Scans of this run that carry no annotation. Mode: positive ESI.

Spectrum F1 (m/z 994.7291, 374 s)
m/z 489.358:999,455.350:266,437.339:250,490.362:219,471.345:203,453.331:164,271.246:135,305.248:121,502.421:107,95.086:98,175.150:96,159.115:87,503.427:84,504.438:82,419.326:82,163.149:75,151.113:74,125.099:69,189.164:67,487.349:65,107.083:63,123.119:60

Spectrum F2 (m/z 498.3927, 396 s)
m/z 498.395:999,398.302:206,481.373:73,481.294:71,421.339:68,439.356:62,480.381:57,109.100:46,399.303:44,463.292:31,145.106:30,440.380:26,463.334:22,438.360:22,173.129:22,209.149:21,462.368:21,260.226:21,184.079:20,213.163:20,169.097:20,189.127:19

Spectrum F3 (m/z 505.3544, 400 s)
m/z 487.342:999,469.332:752,471.346:665,505.356:530,489.357:436,453.336:385,153.091:343,488.344:332,455.351:302,470.334:255,107.085:254,109.101:253,163.112:223,151.112:210,137.095:203,121.102:175,437.345:162,95.086:162,181.086:158,133.101:158,175.147:156,149.132:156

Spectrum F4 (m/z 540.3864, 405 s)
m/z 133.100:999,95.086:990,109.101:914,540.389:812,173.135:750,505.345:748,175.147:717,125.096:652,147.114:574,159.118:572,161.134:570,121.101:555,119.086:550,189.128:498,187.148:453,81.070:441,107.088:430,523.352:429,95.052:394,177.164:380,145.102:377,149.137:363

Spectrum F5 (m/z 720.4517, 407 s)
m/z 229.142:999,489.354:484,383.244:411,335.259:330,261.222:273,423.275:248,227.132:181,109.099:124,384.246:119,490.362:116,184.072:106,155.106:98,173.127:98,351.253:93,230.150:83,383.282:69,181.124:68,277.214:67,527.295:63,507.356:58,523.365:57,336.256:57

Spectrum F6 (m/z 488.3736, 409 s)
m/z 453.336:999,471.346:904,488.378:517,207.174:318,347.256:264,454.340:209,472.350:192,435.324:187,470.338:142,189.163:131,348.261:117,437.342:102,305.247:95,469.329:91,109.101:87,133.102:72,121.101:71,245.153:69,107.086:68,147.115:66,135.118:65,159.116:64

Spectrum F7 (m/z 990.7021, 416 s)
m/z 469.332:999,487.341:430,470.337:243,451.318:155,453.336:122,502.431:106,203.106:72,488.351:67,504.364:66,471.346:58,435.332:46,379.260:42,267.196:41,271.242:40,203.140:36,189.127:33,147.112:29,109.100:28,489.360:28,173.139:27,161.095:26,305.242:24

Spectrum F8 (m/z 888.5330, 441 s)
m/z 888.537:999,229.142:896,275.197:769,259.204:764,273.181:764,333.247:739,307.190:729,133.102:703,79.052:617,189.115:598,147.117:544,267.160:530,95.088:528,119.085:509,135.120:502,227.124:497,159.112:495,161.097:492,171.116:471,415.313:464,109.099:443,143.080:439

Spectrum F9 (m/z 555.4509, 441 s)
m/z 496.414:999,497.413:157,555.444:101,179.109:58,109.101:50,496.481:45,163.110:33,119.088:32,180.110:27,485.367:25,519.379:22,151.111:21

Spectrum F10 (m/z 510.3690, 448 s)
m/z 331.282:999,313.274:749,239.238:334,457.331:287,475.342:275,332.289:98,314.277:92,493.341:83,109.103:82,439.324:80,297.206:70,275.235:67,415.327:62,476.343:61,493.376:57,137.096:54,123.119:53,458.355:49,163.105:47,205.158:46,161.133:46,95.088:45

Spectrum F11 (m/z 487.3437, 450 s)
m/z 469.332:999,409.310:940,487.346:648,453.336:519,471.346:399,451.318:398,470.334:296,427.319:243,135.082:221,410.314:166,329.248:152,452.324:152,435.326:151,125.095:146,373.275:144,153.091:141,109.101:112,107.086:102,123.117:100,133.101:92,319.228:83,161.132:73

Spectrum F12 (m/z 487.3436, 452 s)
m/z 409.310:999,469.331:905,487.346:514,451.320:409,453.335:306,470.337:291,427.320:240,135.081:206,153.092:183,329.245:162,410.313:153,471.345:152,452.325:140,125.096:129,373.273:124,435.323:124,133.100:109,109.101:103,123.117:103,107.085:89,135.117:83,319.227:75

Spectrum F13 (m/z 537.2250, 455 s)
m/z 537.224:999,519.213:190,520.217:49,325.139:26,326.143:20,501.318:19,483.342:19,135.118:17,457.348:16,519.347:16,519.341:16,520.380:14,319.221:14,484.350:13,149.094:13,165.047:13,502.358:12,324.131:12,147.120:11,195.082:11,95.087:11,284.099:10

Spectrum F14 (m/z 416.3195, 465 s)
m/z 399.289:999,400.293:169,397.310:105,398.317:49,177.128:43,379.295:22

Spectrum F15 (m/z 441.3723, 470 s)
m/z 423.362:999,217.195:735,441.369:533,424.365:230,233.190:224,135.117:156,163.149:107,121.101:89,191.180:80,218.198:79,261.221:74,201.163:71,161.132:69,109.101:62,405.351:59,175.150:56,95.086:54,149.133:53,107.085:45,147.117:44,189.164:43,207.172:39

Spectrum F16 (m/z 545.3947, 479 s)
m/z 545.390:999,529.378:538,88.079:526,487.337:417,527.331:372,109.065:364,529.340:324,177.109:321,451.310:313,510.343:305,528.391:269,83.046:259,133.084:257,121.101:251,511.365:249,209.118:247,151.109:243,403.233:230,175.151:220,223.109:220,167.108:212,205.151:212

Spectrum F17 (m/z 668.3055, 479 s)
m/z 217.122:999,417.152:389,375.142:216,418.160:123,357.130:100,235.133:81,218.127:61,339.123:38,311.128:37,329.141:29,97.029:28,99.081:26,219.103:22,159.079:20

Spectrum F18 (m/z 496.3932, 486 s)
m/z 462.371:999,109.101:741,463.373:168,443.354:83,461.345:65,289.249:63,307.263:61,123.118:55,139.110:55,263.237:53,95.088:50,444.359:47,149.094:46,133.104:46,125.132:45,437.336:45,155.103:42,163.148:40,426.380:40,97.101:39,478.381:39,165.128:38

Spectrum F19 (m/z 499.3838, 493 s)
m/z 481.365:999,439.359:358,499.382:329,421.345:228,482.373:204,483.310:155,315.228:100,109.099:96,465.310:85,255.210:66,121.100:61,463.365:46,137.133:46,187.148:45,440.364:42,179.144:42,425.298:40,480.371:40,422.356:39,175.150:38,481.288:36,173.133:34

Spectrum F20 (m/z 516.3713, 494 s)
m/z 516.368:999,481.368:415,439.355:98,421.345:91,109.100:82,499.383:75,482.375:65,499.300:59,498.387:59,498.369:58,499.339:58,315.234:55,151.073:44,481.296:42,189.167:39,484.342:34,463.347:31,119.084:28,229.141:28,467.324:28,384.290:24,457.357:23

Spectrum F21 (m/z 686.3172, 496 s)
m/z 435.165:999,217.122:630,341.139:191,375.146:167,417.158:146,235.133:113,393.156:106,295.134:96,323.129:95,357.134:91,243.102:85,436.167:83,339.122:79,165.093:75,215.106:74,135.079:72,383.153:72,269.117:66,227.113:63,342.137:61,340.136:61,311.124:59

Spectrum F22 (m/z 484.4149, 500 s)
m/z 484.415:999,467.314:159,449.301:47,468.322:34,109.105:21,159.115:21,147.117:18,405.342:16,175.128:15,189.130:15,219.175:15,175.141:14,405.334:14,215.177:14,233.157:13,466.349:12,439.318:11,205.161:11,424.365:11,177.126:10,217.197:10,451.320:10

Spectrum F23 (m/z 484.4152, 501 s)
m/z 484.414:999,467.316:130,449.302:36,468.323:22,123.117:18,109.103:17,81.071:15,233.188:14,171.118:12,421.307:12,425.305:12,424.362:11,149.136:11,221.115:10,161.131:10,443.376:9,233.157:8,261.149:8,442.387:8,189.131:8,421.351:8,135.119:8

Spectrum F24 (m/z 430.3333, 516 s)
m/z 413.305:999,395.290:438,191.140:261,412.326:159,411.323:151,414.308:126,189.161:101,192.147:98,175.148:97,412.288:95,377.283:82,205.156:78,161.133:75,119.084:61,396.304:59,247.203:58,219.170:58,95.088:58,219.137:57,193.159:57,163.114:54,393.315:53

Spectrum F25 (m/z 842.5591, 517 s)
m/z 335.258:999,627.466:424,529.386:415,269.179:270,184.073:233,367.251:233,569.417:217,515.373:201,609.462:176,349.234:161,275.200:145,229.142:116,255.161:107,293.210:104,336.259:101,489.352:97,352.355:90,547.409:87,261.220:85,323.336:85,159.115:74,628.485:67

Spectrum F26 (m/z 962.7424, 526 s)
m/z 439.356:999,455.351:290,440.358:213,421.347:133,490.390:94,473.359:89,397.314:60,161.133:54,456.354:52,379.298:51,437.337:49,109.101:47,193.160:42,175.147:34,221.152:27,149.133:27,491.386:24,133.101:23,205.159:23,422.351:23,419.335:23,191.147:22

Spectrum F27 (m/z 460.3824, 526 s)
m/z 443.353:999,441.374:799,442.378:612,425.339:394,297.172:367,295.172:278,296.174:243,444.353:216,298.172:148,423.359:106,407.332:92,426.347:86,219.174:84,399.317:83,424.331:78,424.365:61,135.079:59,191.179:58,189.168:57,187.146:53,201.161:52,177.162:49

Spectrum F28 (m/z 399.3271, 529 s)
m/z 399.323:999,205.158:611,381.314:452,175.148:375,161.134:283,219.173:134,163.149:120,119.085:92,187.147:91,363.309:90,149.132:89,177.163:89,382.316:88,193.158:86,207.174:86,121.100:81,203.179:80,189.162:77,147.116:76,177.127:74,206.162:73,163.112:70

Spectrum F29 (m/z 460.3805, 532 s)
m/z 443.349:999,460.382:657,425.339:460,441.372:409,442.375:291,424.363:190,423.359:189,442.338:181,444.356:179,407.334:146,203.181:71,133.100:68,426.336:65,251.203:59,149.134:58,201.167:55,191.181:52,205.158:49,95.086:48,163.148:46,123.118:43,343.261:42

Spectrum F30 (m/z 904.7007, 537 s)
m/z 415.320:999,432.346:462,397.309:348,455.352:341,416.324:155,473.362:127,379.297:91,433.344:80,439.356:70,175.147:61,437.344:58,193.157:57,187.147:56,109.101:51,161.131:47,456.364:44,205.155:42,191.140:39,173.139:38,398.315:37,119.091:36,203.140:34

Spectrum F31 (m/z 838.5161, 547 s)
m/z 241.143:999,479.371:456,497.380:276,313.273:255,242.146:86,480.378:68,498.381:62,301.218:41,167.108:40,121.100:35,145.049:35,314.275:26,163.064:25,641.426:22,139.112:21

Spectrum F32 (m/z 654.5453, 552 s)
m/z 336.324:999,301.216:661,319.297:205,302.216:102,301.294:69,337.331:59,184.075:41,217.118:36,95.085:33,121.100:32,163.076:30,109.102:29,151.110:29,81.070:29,123.115:28,212.204:27,137.137:22,240.245:20

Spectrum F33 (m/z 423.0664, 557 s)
m/z 91.055:999,423.063:280,290.012:157,224.106:125,92.058:51,109.100:42,291.015:23

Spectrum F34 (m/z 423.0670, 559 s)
m/z 91.055:999,423.064:332,290.011:184,224.106:136,92.057:44,291.014:26,146.059:24

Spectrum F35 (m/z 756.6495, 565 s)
m/z 270.315:999,756.647:215,271.318:116,219.137:55,469.331:29,149.096:29,133.101:29,135.079:26,123.115:22,125.096:21,107.086:21,153.089:20,119.086:20,161.135:20

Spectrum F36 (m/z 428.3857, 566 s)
m/z 428.386:999,411.318:584,411.286:321,171.116:209,397.315:193,189.160:178,123.116:176,101.094:161,393.314:161,161.134:148,265.195:146,409.313:145,409.325:143,409.353:127,95.088:124,81.071:120,251.185:117,368.334:105,410.346:102,135.115:100,271.200:100,187.150:97

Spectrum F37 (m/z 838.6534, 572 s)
m/z 469.329:999,336.324:718,142.159:519,352.319:443,210.185:344,335.295:231,451.319:203,212.201:185,470.336:163,228.195:127,337.327:121,319.298:117,226.178:110,175.146:85,452.323:76,193.165:69,156.176:61,353.324:60,334.310:57,195.174:56,451.362:54,209.152:53

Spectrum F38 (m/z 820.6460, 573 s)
m/z 184.073:999,352.319:909,451.319:601,469.328:506,142.158:197,335.290:95,228.193:92,210.183:89,353.320:84,452.320:81,470.334:60,212.206:58,593.455:46,467.312:41,352.367:38,334.314:37,156.173:35,109.100:34,137.127:32,142.179:32,802.622:26,123.117:26

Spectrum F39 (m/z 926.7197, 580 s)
m/z 455.350:999,437.340:392,472.377:198,456.354:164,438.345:77,419.332:58,199.145:26,205.158:24,473.389:23,395.286:23

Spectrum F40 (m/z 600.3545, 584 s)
m/z 313.179:999,295.169:179,314.183:104,267.174:84,285.185:44,211.111:42,277.156:39,225.127:35,253.124:34,249.161:32,121.026:29,207.115:23,171.079:22,191.107:21,239.107:21

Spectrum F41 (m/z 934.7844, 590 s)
m/z 441.372:999,167.106:382,405.351:267,442.374:205,423.361:187,476.409:117,458.396:114,219.209:65,406.354:54,459.395:40,424.364:34,168.110:27,215.178:24,443.378:23,155.070:20,231.173:20

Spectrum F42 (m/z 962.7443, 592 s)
m/z 441.372:999,167.106:468,405.351:284,291.231:235,442.376:219,423.362:202,487.340:168,197.117:128,179.107:94,469.329:83,219.210:82,458.395:71,406.351:59,476.409:53,451.321:47,424.361:43,95.085:41,245.223:34,179.142:33,207.138:30,109.100:29,488.345:28

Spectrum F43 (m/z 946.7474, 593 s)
m/z 471.346:999,441.372:642,453.336:291,167.107:261,472.348:175,405.351:164,442.373:125,423.363:81,109.101:75,457.366:69,406.352:58,458.396:50,137.097:50,454.342:46,459.400:41,476.414:39,488.368:38,470.337:34,462.398:32,191.177:29,275.238:29,219.210:27

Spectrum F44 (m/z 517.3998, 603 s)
m/z 459.345:999,483.327:205,483.312:151,483.343:151,460.343:145,139.110:138,517.405:135,135.119:80,183.101:78,457.363:76,482.355:72,439.358:70,161.131:69,233.152:68,139.075:64,179.104:60,109.100:56,221.153:54,207.139:52,175.146:51,333.241:51,499.391:49

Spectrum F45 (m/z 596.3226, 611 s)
m/z 217.121:999,235.132:252,281.152:166,309.146:137,327.157:136,218.124:81,579.296:72,397.347:65,299.167:62,253.157:44,157.101:41,398.354:40,133.100:40,379.334:35,151.113:32,345.169:32,239.108:32,109.098:30,195.116:29,253.088:26,310.152:25,243.098:24

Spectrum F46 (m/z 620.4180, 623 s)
m/z 313.178:999,295.168:115,314.182:103,267.174:91,225.128:47,191.104:33,277.158:30,331.195:29,181.102:28,163.109:26,239.176:26,171.081:25,213.123:24,197.094:23,207.117:23,109.101:22,161.092:22,253.122:22,211.114:21

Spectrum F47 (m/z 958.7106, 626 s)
m/z 471.346:999,453.336:627,472.349:195,319.225:144,488.370:117,454.337:104,119.086:63,435.327:48,291.230:39,179.106:32,135.116:29,207.139:27,489.377:21,329.245:21

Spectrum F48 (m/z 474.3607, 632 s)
m/z 397.309:999,457.331:580,457.362:421,439.355:362,439.320:260,379.298:216,398.313:199,474.361:139,421.346:137,456.353:112,458.364:83,458.336:81,455.348:75,440.326:62,440.356:50,175.148:47,438.343:39,380.299:37,95.086:37,109.102:34,173.132:33,177.163:33

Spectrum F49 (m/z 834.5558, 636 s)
m/z 313.271:999,229.144:485,467.371:341,227.127:186,603.458:169,347.217:110,137.097:105,563.434:98,173.043:92,373.183:89,297.170:88,834.553:83,233.150:82,363.218:82,545.423:82,307.188:80,561.409:79,109.102:77,95.048:76,323.181:70,314.273:69,135.081:67

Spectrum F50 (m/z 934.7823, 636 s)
m/z 459.382:999,441.371:604,460.385:192,442.374:127,423.361:119,205.194:46,165.126:41,398.312:38,397.310:37,207.138:36,299.235:35,149.131:34,443.360:28,424.366:26,147.117:25,209.153:23,163.147:23,478.385:22,476.411:21,177.163:21,123.118:20

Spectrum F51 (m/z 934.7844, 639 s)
m/z 441.372:999,423.361:285,459.382:229,442.375:195,207.137:104,205.195:96,165.126:76,149.132:71,299.236:56,209.153:53,424.363:49,219.211:43,191.142:38,147.117:38,460.386:37,189.126:26,163.147:25,175.148:25,159.116:25,123.117:24,405.351:23,177.163:22

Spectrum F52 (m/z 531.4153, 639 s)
m/z 531.418:999,455.345:172,437.333:139,497.358:120,203.142:72,79.061:65,149.135:65,175.148:65,249.156:63,217.122:63,199.113:61,135.118:59,97.067:58,435.334:58,513.389:57,71.017:55,189.159:53,454.343:53,71.089:51,513.348:51,329.258:49,441.324:49

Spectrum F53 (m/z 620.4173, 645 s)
m/z 313.179:999,295.167:217,314.181:136,267.172:102,253.118:66,313.221:57,285.186:53,225.126:48,197.132:47,95.085:39,296.173:36,277.160:33,311.163:33,173.096:31,123.081:30,237.125:28,171.079:28,163.113:27,143.085:26,191.110:26,329.169:26,269.151:25

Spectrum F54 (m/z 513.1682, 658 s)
m/z 91.054:999,380.113:244,224.106:168,513.165:85,438.283:38,92.057:37,381.117:37,443.350:34,382.220:28

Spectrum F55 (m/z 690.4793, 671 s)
m/z 493.386:999,255.158:987,313.272:447,494.388:211,184.074:114,511.394:111,256.161:88,85.030:80,153.126:78,690.469:66,301.168:65,183.103:59,229.143:55,181.122:52,269.176:50,314.280:38,507.403:32,121.102:30,455.347:28,199.134:27,149.136:26,95.085:24

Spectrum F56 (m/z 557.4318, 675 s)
m/z 181.121:999,95.050:825,245.183:809,88.079:798,313.179:798,191.145:777,175.073:666,243.166:635,161.131:629,267.170:629,147.115:603,165.130:592,523.389:592,183.140:587,219.178:581,157.105:555,119.083:550,135.079:529,539.442:513,421.335:492,540.413:481,437.345:476

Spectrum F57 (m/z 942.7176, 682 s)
m/z 319.227:999,457.366:356,469.329:207,291.230:187,439.358:181,151.111:140,320.230:138,133.100:132,207.139:82,486.359:73,273.218:71,451.317:62,458.374:56,221.152:50,245.227:46,193.122:42,97.103:39,301.212:39,292.236:36,470.331:33,440.364:29,109.099:23

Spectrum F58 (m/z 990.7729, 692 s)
m/z 481.366:999,441.371:815,459.380:361,482.370:265,421.348:180,458.378:177,476.377:172,109.101:166,440.357:126,437.337:123,497.361:115,203.178:115,457.366:115,442.376:109,423.357:99,463.359:95,217.195:83,455.355:83,439.358:81,460.382:71,422.347:69,456.350:66

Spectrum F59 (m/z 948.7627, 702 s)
m/z 441.372:999,442.376:234,439.357:144,423.362:133,473.358:92,223.168:80,476.408:72,455.352:70,191.179:55,233.189:40,405.347:33,440.360:30,173.133:27,474.369:25,236.208:23

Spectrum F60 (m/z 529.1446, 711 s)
m/z 91.054:999,272.055:556,240.084:425,152.982:220,332.022:58,92.058:54,273.056:52,123.027:33,380.112:32,241.085:31

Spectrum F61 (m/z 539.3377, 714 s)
m/z 313.179:999,539.336:729,295.168:348,267.172:183,314.182:161,191.143:145,107.049:113,251.143:90,225.126:89,277.159:76,207.115:76,253.123:70,249.163:68,193.088:66,197.096:62,331.191:58,193.097:56,159.080:52,285.185:52,199.112:51,223.112:49,195.114:44

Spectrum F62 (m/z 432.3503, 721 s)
m/z 415.319:999,397.310:345,416.324:154,219.135:139,237.147:101,414.373:99,413.343:84,177.162:67,398.310:53,220.144:46,205.120:40,137.134:39,151.078:39,119.086:38,261.187:35,191.107:32,111.115:31,251.169:30,205.193:29,83.087:27,175.108:27,374.306:25

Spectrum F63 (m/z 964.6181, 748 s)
m/z 313.273:999,589.482:818,259.206:354,333.241:331,590.482:185,349.237:179,507.404:179,467.371:154,314.279:149,547.428:136,275.200:130,163.058:95,587.464:85,145.050:75,229.143:67,571.468:63,133.102:61,241.192:59,239.231:58,548.444:56,257.189:54,177.127:51

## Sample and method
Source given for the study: eudicotyledons
Acquired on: Maxis II q-TOF
Preparation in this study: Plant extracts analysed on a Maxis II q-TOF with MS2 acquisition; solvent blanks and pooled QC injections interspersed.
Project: Various plant parts
Tags: Euphorbia, LC-MS
